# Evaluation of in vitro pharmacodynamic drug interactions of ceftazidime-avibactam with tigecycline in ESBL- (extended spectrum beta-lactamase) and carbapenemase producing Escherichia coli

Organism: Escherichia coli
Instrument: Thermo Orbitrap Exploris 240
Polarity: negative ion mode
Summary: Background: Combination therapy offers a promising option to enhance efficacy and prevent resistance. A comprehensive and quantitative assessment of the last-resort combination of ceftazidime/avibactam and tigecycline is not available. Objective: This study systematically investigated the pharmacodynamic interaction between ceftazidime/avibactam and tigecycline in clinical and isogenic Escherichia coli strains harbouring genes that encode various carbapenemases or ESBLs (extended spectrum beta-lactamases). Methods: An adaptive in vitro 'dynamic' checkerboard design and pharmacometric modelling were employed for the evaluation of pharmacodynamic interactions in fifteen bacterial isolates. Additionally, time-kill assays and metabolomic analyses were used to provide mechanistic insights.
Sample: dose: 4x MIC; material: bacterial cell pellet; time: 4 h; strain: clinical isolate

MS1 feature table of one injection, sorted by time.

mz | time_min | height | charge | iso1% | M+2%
119.0490 | 1.37 | 9.3e4 | - | - | -
420.9759 | 1.37 | 8.7e4 | - | - | -
191.0576 | 1.37 | 8.6e4 | - | - | -
227.0687 | 1.37 | 8.5e4 | - | - | -
137.0470 | 1.37 | 8.2e4 | - | - | -
99.0201 | 1.38 | 1.2e6 | - | - | -
155.1079 | 1.38 | 2.6e5 | - | - | -
123.0201 | 1.38 | 1.3e5 | - | - | -
323.1689 | 1.38 | 1.0e5 | - | - | -
84.0206 | 1.38 | 9.7e4 | - | - | -
140.0467 | 1.38 | 9.5e4 | - | - | -
123.0677 | 1.38 | 8.5e4 | - | - | -
84.0222 | 1.38 | 8.3e4 | - | - | -
292.1318 | 1.38 | 8.2e4 | - | - | -
263.1289 | 1.39 | 2.4e5 | - | - | -
162.9826 | 1.39 | 1.2e5 | - | - | -
169.1236 | 1.39 | 1.0e5 | - | - | -
84.0092 | 1.39 | 9.0e4 | - | - | -
66.0098 | 1.40 | 1.9e6 | - | - | -
69.0095 | 1.40 | 1.0e6 | - | - | -
291.2002 | 1.40 | 4.2e5 | - | - | -
93.0095 | 1.40 | 3.8e5 | - | - | -
117.0208 | 1.40 | 3.7e5 | - | - | -
98.0248 | 1.40 | 3.7e5 | - | - | -
293.1635 | 1.40 | 1.5e5 | - | - | -
309.1533 | 1.40 | 1.4e5 | - | - | -
337.2058 | 1.40 | 1.3e5 | - | - | -
162.0311 | 1.40 | 1.1e5 | - | - | -
119.0252 | 1.40 | 1.1e5 | - | - | -
102.0099 | 1.40 | 8.7e4 | - | - | -
113.0357 | 1.40 | 8.3e4 | - | - | -
136.9914 | 1.41 | 1.5e5 | - | - | -
245.1397 | 1.41 | 1.0e5 | - | - | -
121.0296 | 1.41 | 8.9e4 | - | - | -
307.1588 | 1.41 | 7.8e4 | - | - | -
131.0365 | 1.42 | 1.2e6 | - | - | -
271.2280 | 1.42 | 4.0e5 | - | - | -
201.1134 | 1.42 | 3.0e5 | - | - | -
241.1447 | 1.42 | 2.3e5 | - | - | -
784.5103 | 1.42 | 9.5e4 | - | - | -
221.1548 | 1.43 | 2.2e6 | 1 | 14 | -
329.1528 | 1.43 | 7.7e5 | 1 | 19 | 31
587.3590 | 1.43 | 6.7e5 | 1 | 34 | -
220.1466 | 1.43 | 4.9e5 | - | - | -
467.1414 | 1.43 | 3.5e5 | 1 | 30 | -
277.1845 | 1.43 | 3.0e5 | - | - | -
356.1720 | 1.43 | 2.5e5 | - | - | -
431.2110 | 1.43 | 2.2e5 | - | - | -
233.1549 | 1.43 | 1.7e5 | - | - | -
353.2168 | 1.43 | 1.2e5 | - | - | -
680.9721 | 1.43 | 9.8e4 | - | - | -
450.2632 | 1.43 | 8.6e4 | - | - | -
699.4787 | 1.43 | 7.8e4 | - | - | -
165.0559 | 1.44 | 1.8e6 | - | - | -
311.1866 | 1.44 | 6.9e5 | 1 | 21 | -
375.1796 | 1.44 | 2.7e5 | - | - | -
701.9951 | 1.44 | 2.2e5 | - | - | -
686.9723 | 1.44 | 2.1e5 | - | - | -
342.9985 | 1.44 | 1.1e5 | - | - | -
313.1765 | 1.44 | 1.0e5 | - | - | -
197.1549 | 1.44 | 9.7e4 | - | - | -
295.1375 | 1.44 | 8.1e4 | - | - | -
673.4627 | 1.46 | 2.2e5 | 2 | 90 | -
191.1079 | 1.46 | 1.7e5 | - | - | -
138.0311 | 1.46 | 1.4e5 | - | - | -
694.9880 | 1.46 | 1.2e5 | - | - | -
713.9961 | 1.46 | 1.2e5 | - | - | -
213.0896 | 1.47 | 1.0e6 | - | - | -
173.0834 | 1.47 | 4.3e5 | - | - | -
237.0896 | 1.47 | 3.8e5 | - | - | -
212.0944 | 1.47 | 3.7e5 | - | - | -
278.1161 | 1.47 | 2.2e5 | - | - | -
254.1160 | 1.47 | 1.6e5 | - | - | -
291.1114 | 1.47 | 1.4e5 | - | - | -
114.9342 | 1.47 | 1.3e5 | - | - | -
226.0737 | 1.47 | 1.2e5 | - | - | -
253.1208 | 1.47 | 1.1e5 | - | - | -
189.0896 | 1.47 | 1.0e5 | - | - | -
257.2125 | 1.47 | 8.9e4 | - | - | -
707.9958 | 1.47 | 8.8e4 | - | - | -
249.0896 | 1.47 | 8.6e4 | - | - | -
226.0930 | 1.47 | 7.8e4 | - | - | -
173.0663 | 1.47 | 7.8e4 | - | - | -
116.9287 | 1.48 | 1.8e6 | - | - | -
265.1480 | 1.48 | 8.3e5 | - | - | -
309.1704 | 1.48 | 5.2e5 | 1 | 21 | -
243.1967 | 1.48 | 3.8e5 | - | - | -
117.9288 | 1.48 | 2.3e5 | - | - | -
156.0015 | 1.48 | 1.5e5 | - | - | -
182.9887 | 1.48 | 1.4e5 | - | - | -
139.0515 | 1.48 | 1.2e5 | - | - | -
99.0089 | 1.48 | 1.0e5 | - | - | -
700.9882 | 1.49 | 2.9e5 | - | - | -
155.1079 | 1.49 | 2.4e5 | - | - | -
295.1552 | 1.49 | 2.1e5 | - | - | -
181.0521 | 1.49 | 1.1e5 | - | - | -
787.5488 | 1.51 | 1.6e6 | 1 | 45 | 9
114.9364 | 1.51 | 8.8e5 | - | - | -
236.0965 | 1.51 | 6.2e5 | - | - | -
687.9799 | 1.51 | 2.7e5 | - | - | -
229.1810 | 1.51 | 1.7e5 | - | - | -
279.1602 | 1.51 | 1.7e5 | - | - | -
72.9932 | 1.51 | 1.6e5 | - | - | -
345.1016 | 1.51 | 1.4e5 | - | - | -
270.2077 | 1.51 | 1.2e5 | - | - | -
699.9801 | 1.51 | 1.1e5 | - | - | -
85.9491 | 1.51 | 1.1e5 | - | - | -
197.0583 | 1.51 | 1.0e5 | - | - | -
801.5648 | 1.51 | 9.7e4 | - | - | -
249.1134 | 1.52 | 2.0e6 | 1 | 18 | -
731.4864 | 1.52 | 1.0e6 | 1 | 41 | -
717.4710 | 1.52 | 8.5e5 | 1 | 35 | -
83.0584 | 1.52 | 4.6e5 | - | - | -
81.5011 | 1.52 | 4.2e5 | - | - | -
79.9438 | 1.52 | 3.9e5 | - | - | -
205.1599 | 1.52 | 2.2e5 | - | - | -
84.6157 | 1.52 | 1.5e5 | - | - | -
81.6126 | 1.52 | 1.4e5 | - | - | -
82.8345 | 1.52 | 1.3e5 | - | - | -
83.1699 | 1.52 | 1.3e5 | - | - | -
355.1955 | 1.52 | 1.3e5 | - | - | -
771.5178 | 1.52 | 1.2e5 | - | - | -
63.9927 | 1.52 | 8.3e4 | - | - | -
705.4706 | 1.53 | 1.7e6 | 1 | 38 | -
691.4550 | 1.53 | 1.5e6 | 1 | 37 | -
707.4868 | 1.53 | 1.2e6 | 1 | 42 | 10
255.1239 | 1.53 | 1.2e6 | 1 | 12 | -
90.0098 | 1.53 | 7.9e5 | - | - | -
99.0201 | 1.53 | 7.6e5 | - | - | -
665.4397 | 1.53 | 6.0e5 | 1 | 28 | -
679.4550 | 1.53 | 5.5e5 | 1 | 40 | -
108.0204 | 1.53 | 4.8e5 | - | - | -
117.0207 | 1.53 | 2.0e5 | - | - | -
353.2009 | 1.53 | 1.7e5 | - | - | -
80.0553 | 1.53 | 1.2e5 | - | - | -
85.0044 | 1.53 | 1.1e5 | - | - | -
155.0019 | 1.54 | 2.0e6 | - | - | -
845.6572 | 1.54 | 9.2e5 | 1 | 65 | 22
185.1185 | 1.54 | 5.9e5 | - | - | -
327.1638 | 1.54 | 2.0e5 | - | - | -
341.1797 | 1.54 | 1.9e5 | - | - | -
235.0977 | 1.54 | 1.7e5 | - | - | -
715.0034 | 1.54 | 1.5e5 | - | - | -
349.1327 | 1.54 | 1.4e5 | - | - | -
141.0922 | 1.54 | 1.3e5 | - | - | -
298.1299 | 1.54 | 1.1e5 | - | - | -
200.9995 | 1.55 | 1.5e6 | - | - | -
202.9967 | 1.55 | 4.6e5 | - | - | -
673.4808 | 1.55 | 2.7e5 | - | - | -
138.0674 | 1.55 | 2.5e5 | - | - | -
671.4657 | 1.55 | 2.5e5 | - | - | -
735.4819 | 1.55 | 2.0e5 | - | - | -
763.5124 | 1.55 | 1.8e5 | - | - | -
87.0088 | 1.55 | 1.7e5 | - | - | -
119.0252 | 1.55 | 1.5e5 | - | - | -
391.1803 | 1.55 | 1.4e5 | - | - | -
285.2075 | 1.55 | 1.3e5 | - | - | -
85.9997 | 1.55 | 9.9e4 | - | - | -
641.0906 | 1.55 | 8.3e4 | - | - | -
230.9826 | 1.56 | 2.2e6 | - | - | -
112.9857 | 1.56 | 2.1e6 | - | - | -
131.0364 | 1.56 | 1.7e6 | - | - | -
269.1395 | 1.56 | 1.5e6 | 1 | 18 | -
157.0521 | 1.56 | 1.0e6 | - | - | -
645.4498 | 1.56 | 4.5e5 | 1 | 34 | -
162.0787 | 1.56 | 3.3e5 | - | - | -
167.0186 | 1.56 | 3.1e5 | - | - | -
273.1345 | 1.56 | 2.9e5 | - | - | -
285.1344 | 1.56 | 2.8e5 | - | - | -
266.1161 | 1.56 | 2.8e5 | - | - | -
187.0743 | 1.56 | 2.7e5 | - | - | -
659.4653 | 1.56 | 2.7e5 | - | - | -
143.0365 | 1.56 | 2.5e5 | - | - | -
156.0568 | 1.56 | 2.2e5 | - | - | -
162.0675 | 1.56 | 1.9e5 | - | - | -
309.1748 | 1.56 | 1.7e5 | - | - | -
158.0725 | 1.56 | 1.5e5 | - | - | -
239.9702 | 1.56 | 1.3e5 | - | - | -
660.4606 | 1.57 | 1.7e6 | 1 | 38 | -
674.4762 | 1.57 | 1.6e6 | 1 | 42 | -
216.9944 | 1.57 | 1.6e6 | - | - | -
459.2061 | 1.57 | 1.5e6 | - | - | -
676.4924 | 1.57 | 1.4e6 | 1 | 33 | -
85.0296 | 1.57 | 1.4e6 | - | - | -
700.4909 | 1.57 | 1.3e6 | 1 | 44 | -
116.9346 | 1.57 | 1.1e6 | - | - | -
187.1341 | 1.57 | 9.9e5 | - | - | -
130.9314 | 1.57 | 8.4e5 | - | - | -
275.1403 | 1.57 | 8.4e5 | - | - | -
634.4454 | 1.57 | 7.3e5 | 1 | 31 | -
227.1291 | 1.57 | 6.5e5 | - | - | -
78.0573 | 1.57 | 6.5e5 | - | - | -
686.4752 | 1.57 | 6.4e5 | - | - | -
756.5544 | 1.57 | 6.0e5 | 1 | 60 | -
101.0245 | 1.57 | 5.7e5 | - | - | -
687.4784 | 1.57 | 5.5e5 | - | - | -
169.0872 | 1.57 | 5.5e5 | - | - | -
167.0385 | 1.57 | 5.3e5 | - | - | -
206.9600 | 1.57 | 5.2e5 | - | - | -
218.9915 | 1.57 | 4.7e5 | - | - | -
201.1498 | 1.57 | 4.4e5 | - | - | -
499.2373 | 1.57 | 4.4e5 | - | - | -
311.1865 | 1.57 | 4.0e5 | - | - | -
648.4605 | 1.57 | 3.9e5 | - | - | -
241.0306 | 1.57 | 3.6e5 | - | - | -
257.1396 | 1.57 | 3.5e5 | - | - | -
229.1446 | 1.57 | 3.4e5 | - | - | -
155.0715 | 1.57 | 3.1e5 | - | - | -
299.1613 | 1.57 | 3.1e5 | - | - | -
267.0907 | 1.57 | 2.8e5 | - | - | -
211.1342 | 1.57 | 2.6e5 | - | - | -
199.1341 | 1.57 | 2.4e5 | - | - | -
239.1290 | 1.57 | 2.4e5 | - | - | -
127.0766 | 1.57 | 2.3e5 | - | - | -
183.1392 | 1.57 | 2.2e5 | - | - | -
96.9602 | 1.57 | 2.2e5 | - | - | -
243.1239 | 1.57 | 1.9e5 | - | - | -
230.1046 | 1.57 | 1.7e5 | - | - | -
225.1498 | 1.57 | 1.6e5 | - | - | -
243.1603 | 1.57 | 1.1e5 | - | - | -
213.0777 | 1.57 | 1.0e5 | - | - | -
194.9739 | 1.58 | 2.0e6 | - | - | -
259.1089 | 1.58 | 1.8e6 | - | - | -
123.9022 | 1.58 | 1.8e6 | - | - | -
492.3099 | 1.58 | 1.7e6 | - | - | -
147.9467 | 1.58 | 1.5e6 | - | - | -
199.1090 | 1.58 | 1.4e6 | - | - | -
125.0358 | 1.58 | 1.3e6 | - | - | -
177.0923 | 1.58 | 1.2e6 | - | - | -
196.9721 | 1.58 | 1.1e6 | - | - | -
173.1185 | 1.58 | 1.1e6 | - | - | -
266.0745 | 1.58 | 1.0e6 | - | - | -
203.8691 | 1.58 | 9.8e5 | - | - | -
251.0594 | 1.58 | 9.2e5 | - | - | -
216.8303 | 1.58 | 7.8e5 | - | - | -
179.0383 | 1.58 | 7.8e5 | - | - | -
125.9005 | 1.58 | 7.7e5 | - | - | -
183.1028 | 1.58 | 7.5e5 | - | - | -
149.9449 | 1.58 | 7.2e5 | - | - | -
203.0828 | 1.58 | 6.1e5 | - | - | -
125.8992 | 1.58 | 4.7e5 | - | - | -
71.0139 | 1.58 | 4.5e5 | - | - | -
163.0767 | 1.58 | 4.0e5 | - | - | -
157.0872 | 1.58 | 4.0e5 | - | - | -
103.9568 | 1.58 | 3.4e5 | - | - | -
127.8975 | 1.58 | 3.2e5 | - | - | -
183.0678 | 1.58 | 3.2e5 | - | - | -
187.0549 | 1.58 | 3.1e5 | - | - | -
199.0978 | 1.58 | 2.9e5 | - | - | -
89.0245 | 1.58 | 2.8e5 | - | - | -
309.1249 | 1.58 | 2.8e5 | - | - | -
187.0977 | 1.58 | 2.5e5 | - | - | -
239.0597 | 1.58 | 2.1e5 | - | - | -
201.1134 | 1.58 | 2.1e5 | - | - | -
224.0943 | 1.58 | 2.0e5 | - | - | -
245.1395 | 1.58 | 1.8e5 | - | - | -
203.9396 | 1.58 | 1.6e5 | - | - | -
171.9580 | 1.58 | 1.4e5 | - | - | -
191.0940 | 1.58 | 1.3e5 | - | - | -
480.3101 | 1.58 | 1.3e5 | - | - | -
295.1407 | 1.58 | 9.7e4 | - | - | -
176.0832 | 1.58 | 8.6e4 | - | - | -
101.0609 | 1.59 | 1.7e6 | - | - | -
223.7985 | 1.59 | 1.6e6 | - | - | -
325.1197 | 1.59 | 1.6e6 | - | - | -
221.8007 | 1.59 | 1.6e6 | - | - | -
312.7314 | 1.59 | 1.5e6 | - | - | -
314.7292 | 1.59 | 1.2e6 | - | - | -
225.7960 | 1.59 | 9.0e5 | - | - | -
310.7334 | 1.59 | 7.5e5 | - | - | -
438.2631 | 1.59 | 6.3e5 | - | - | -
227.7938 | 1.59 | 2.0e5 | - | - | -
158.8711 | 1.59 | 1.6e5 | - | - | -
131.0365 | 1.59 | 1.6e5 | - | - | -
466.2947 | 1.59 | 1.2e5 | - | - | -
271.1665 | 1.59 | 1.1e5 | - | - | -
364.2632 | 1.59 | 9.8e4 | - | - | -
241.0832 | 1.60 | 1.3e6 | - | - | -
233.0933 | 1.60 | 8.0e5 | - | - | -
277.0598 | 1.60 | 6.3e5 | - | - | -
301.1042 | 1.60 | 2.7e5 | - | - | -
304.0789 | 1.60 | 2.2e5 | - | - | -
424.2476 | 1.61 | 1.9e6 | 1 | 20 | -
155.0828 | 1.61 | 2.6e5 | - | - | -
153.0671 | 1.61 | 1.8e5 | - | - | -
185.0933 | 1.61 | 1.7e5 | - | - | -
199.0072 | 1.61 | 8.7e4 | - | - | -
141.0171 | 1.62 | 9.5e5 | - | - | -
87.0452 | 1.62 | 5.2e5 | - | - | -
319.1302 | 1.62 | 2.3e5 | - | - | -
134.8948 | 1.63 | 4.5e5 | - | - | -
129.0195 | 1.63 | 1.6e5 | - | - | -
136.8918 | 1.63 | 1.4e5 | - | - | -
137.0246 | 1.63 | 1.0e5 | - | - | -
181.9920 | 1.63 | 8.5e4 | - | - | -
285.1126 | 1.64 | 3.5e5 | 1 | 11 | 37
422.2320 | 1.64 | 1.7e5 | - | - | -
312.1316 | 1.64 | 8.3e4 | - | - | -
93.0347 | 1.65 | 2.1e5 | - | - | -
247.0589 | 1.65 | 9.3e4 | - | - | -
196.0712 | 1.65 | 8.4e4 | - | - | -
267.0922 | 1.66 | 1.7e5 | - | - | -
163.0403 | 1.67 | 8.9e5 | 1 | 10 | -
171.0678 | 1.67 | 3.7e5 | - | - | -
157.0522 | 1.67 | 2.6e5 | - | - | -
159.0679 | 1.67 | 2.4e5 | - | - | -
186.0788 | 1.67 | 2.1e5 | - | - | -
91.0554 | 1.67 | 2.1e5 | - | - | -
198.0788 | 1.67 | 2.0e5 | - | - | -
173.0834 | 1.67 | 1.6e5 | - | - | -
225.0896 | 1.67 | 1.4e5 | - | - | -
183.0679 | 1.67 | 1.2e5 | - | - | -
109.0409 | 1.68 | 6.4e5 | - | - | -
107.0364 | 1.68 | 4.2e5 | - | - | -
145.0522 | 1.68 | 3.8e5 | - | - | -
132.0569 | 1.68 | 3.3e5 | - | - | -
130.0412 | 1.68 | 2.5e5 | - | - | -
133.0521 | 1.68 | 2.2e5 | - | - | -
148.0518 | 1.68 | 1.7e5 | - | - | -
131.0365 | 1.68 | 1.7e5 | - | - | -
136.0518 | 1.68 | 1.6e5 | - | - | -
123.0565 | 1.68 | 1.6e5 | - | - | -
82.0299 | 1.68 | 1.6e5 | - | - | -
65.9986 | 1.68 | 1.6e5 | - | - | -
150.0673 | 1.68 | 1.4e5 | - | - | -
149.0610 | 1.68 | 1.4e5 | - | - | -
105.0460 | 1.68 | 1.2e5 | - | - | -
112.0168 | 1.68 | 1.1e5 | - | - | -
144.0569 | 1.68 | 9.4e4 | - | - | -
167.8369 | 1.69 | 1.0e6 | - | - | -
171.8320 | 1.69 | 3.7e5 | - | - | -
186.1138 | 1.69 | 2.2e5 | - | - | -
219.0777 | 1.69 | 1.6e5 | - | - | -
133.9919 | 1.69 | 1.5e5 | - | - | -
269.0702 | 1.69 | 1.1e5 | - | - | -
169.8339 | 1.70 | 8.9e5 | - | - | -
112.0171 | 1.70 | 2.5e5 | - | - | -
245.0293 | 1.70 | 2.0e5 | - | - | -
193.0232 | 1.70 | 1.2e5 | - | - | -
153.0229 | 1.70 | 1.1e5 | - | - | -
173.8293 | 1.71 | 1.4e5 | - | - | -
328.1689 | 1.71 | 9.2e4 | - | - | -
160.9357 | 1.73 | 1.0e5 | - | - | -
285.1458 | 1.74 | 3.2e5 | 1 | 15 | 10
194.9061 | 1.74 | 2.8e5 | - | - | -
179.0383 | 1.74 | 2.0e5 | - | - | -
253.1197 | 1.74 | 7.9e4 | - | - | -
180.0338 | 1.75 | 2.3e5 | - | - | -
134.8649 | 1.76 | 3.5e5 | - | - | -
133.0522 | 1.76 | 1.8e5 | - | - | -
173.0206 | 1.78 | 9.7e4 | - | - | -
155.8744 | 1.79 | 3.5e5 | - | - | -
171.8320 | 1.79 | 3.4e5 | - | - | -
315.0950 | 1.79 | 1.2e5 | - | - | -
157.8726 | 1.79 | 1.1e5 | - | - | -
145.0522 | 1.81 | 4.2e5 | - | - | -
107.0365 | 1.81 | 4.0e5 | - | - | -
107.0445 | 1.81 | 3.8e5 | - | - | -
132.0569 | 1.81 | 3.7e5 | - | - | -
130.0413 | 1.81 | 3.2e5 | - | - | -
136.8634 | 1.81 | 2.2e5 | - | - | -
157.0522 | 1.81 | 2.1e5 | - | - | -
171.0679 | 1.81 | 2.0e5 | - | - | -
181.0179 | 1.81 | 2.0e5 | - | - | -
163.0628 | 1.81 | 1.9e5 | - | - | -
148.0518 | 1.81 | 1.7e5 | - | - | -
159.0678 | 1.81 | 1.7e5 | - | - | -
147.0679 | 1.81 | 1.5e5 | - | - | -
131.0365 | 1.81 | 1.4e5 | - | - | -
105.0460 | 1.81 | 1.3e5 | - | - | -
172.0631 | 1.81 | 1.0e5 | - | - | -
439.2932 | 1.81 | 9.7e4 | - | - | -
150.0675 | 1.81 | 9.6e4 | - | - | -
107.0252 | 1.81 | 9.4e4 | - | - | -
116.0256 | 1.81 | 9.4e4 | - | - | -
141.0171 | 1.82 | 1.1e6 | - | - | -
233.1046 | 1.82 | 5.1e5 | 1 | 13 | -
134.8651 | 1.83 | 4.1e5 | - | - | -
171.0124 | 1.86 | 7.2e5 | 1 | 8 | -
132.8680 | 1.87 | 8.9e5 | - | - | -
267.0923 | 1.87 | 2.7e5 | 1 | 18 | -
136.8634 | 1.87 | 2.4e5 | - | - | -
277.1559 | 1.87 | 2.2e5 | - | - | -
263.0442 | 1.87 | 1.7e5 | - | - | -
235.1203 | 1.87 | 1.4e5 | 1 | 13 | -
227.0675 | 1.87 | 9.1e4 | - | - | -
141.0171 | 1.88 | 1.2e6 | - | - | -
208.9348 | 1.88 | 1.9e5 | - | - | -
210.9318 | 1.88 | 9.1e4 | - | - | -
388.1886 | 1.88 | 8.6e4 | - | - | -
107.0364 | 1.90 | 3.5e5 | - | - | -
131.0365 | 1.90 | 1.4e5 | - | - | -
159.0679 | 1.90 | 1.3e5 | - | - | -
83.0252 | 1.92 | 1.6e6 | - | - | -
107.0445 | 1.92 | 3.2e5 | - | - | -
92.0255 | 1.92 | 3.0e5 | - | - | -
145.0522 | 1.92 | 3.0e5 | - | - | -
132.0569 | 1.92 | 2.9e5 | - | - | -
66.0098 | 1.92 | 2.0e5 | - | - | -
118.0412 | 1.92 | 1.7e5 | - | - | -
